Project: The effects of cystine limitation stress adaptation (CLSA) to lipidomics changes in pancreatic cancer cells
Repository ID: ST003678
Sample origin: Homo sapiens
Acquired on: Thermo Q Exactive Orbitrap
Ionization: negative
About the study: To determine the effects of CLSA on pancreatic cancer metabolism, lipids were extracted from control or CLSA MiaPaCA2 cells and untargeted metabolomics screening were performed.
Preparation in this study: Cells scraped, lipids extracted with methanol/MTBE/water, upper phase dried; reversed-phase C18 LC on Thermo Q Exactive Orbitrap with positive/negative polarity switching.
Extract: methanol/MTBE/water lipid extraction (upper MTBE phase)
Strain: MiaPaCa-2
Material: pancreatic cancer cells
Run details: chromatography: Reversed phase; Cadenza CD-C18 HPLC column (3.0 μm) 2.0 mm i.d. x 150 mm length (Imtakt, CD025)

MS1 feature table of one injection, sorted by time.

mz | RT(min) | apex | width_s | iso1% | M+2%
230.956 | 11.14 | 9.5e4 | 44 | - | -
445.133 | 11.14 | 6.8e4 | 18 | - | -
436.147 | 11.14 | 6.8e4 | 10 | - | -
415.123 | 11.14 | 6.0e4 | 44 | - | -
390.141 | 11.14 | 5.9e4 | 18 | - | -
319.003 | 11.14 | 5.4e4 | 20 | - | -
477.344 | 11.18 | 2.4e5 | 10 | 25 | -
466.194 | 11.18 | 9.4e4 | 59 | - | -
473.165 | 11.18 | 6.5e4 | 31 | - | -
351.009 | 11.18 | 5.2e4 | 42 | - | -
204.957 | 11.23 | 7.7e4 | 56 | - | -
265.951 | 11.25 | 8.6e4 | 83 | - | -
447.028 | 11.25 | 5.4e4 | 26 | - | -
497.224 | 11.25 | 5.2e4 | 28 | - | -
584.418 | 11.34 | 2.2e5 | 16 | 43 | -
307.265 | 11.34 | 1.8e5 | 11 | - | -
447.333 | 11.34 | 1.4e5 | 13 | - | -
538.412 | 11.34 | 1.2e5 | 10 | - | -
271.155 | 11.34 | 5.5e4 | 36 | - | -
259.155 | 11.34 | 5.5e4 | 46 | - | -
297.959 | 11.34 | 5.4e4 | 58 | - | -
339.009 | 11.39 | 6.2e4 | 18 | - | -
293.176 | 11.39 | 5.6e4 | 19 | - | -
203.034 | 11.39 | 5.2e4 | 13 | - | -
393.278 | 11.43 | 4.8e5 | 13 | 19 | -
420.297 | 11.43 | 2.9e5 | 13 | - | -
429.323 | 11.43 | 2.8e5 | 11 | - | -
230.987 | 11.43 | 9.6e4 | 13 | - | -
150.003 | 11.43 | 7.0e4 | 58 | - | -
323.135 | 11.43 | 6.3e4 | 35 | - | -
487.021 | 11.43 | 5.7e4 | 45 | - | -
144.924 | 11.47 | 4.7e5 | 29 | - | -
159.976 | 11.47 | 2.1e5 | 90 | - | -
471.295 | 11.47 | 1.6e5 | 10 | - | -
145.925 | 11.47 | 6.9e4 | 21 | - | -
455.014 | 11.47 | 6.1e4 | 55 | - | -
248.086 | 11.47 | 5.5e4 | 43 | - | -
197.964 | 11.52 | 8.8e4 | 55 | - | -
402.007 | 11.52 | 6.5e4 | 57 | - | -
419.033 | 11.52 | 6.5e4 | 55 | - | -
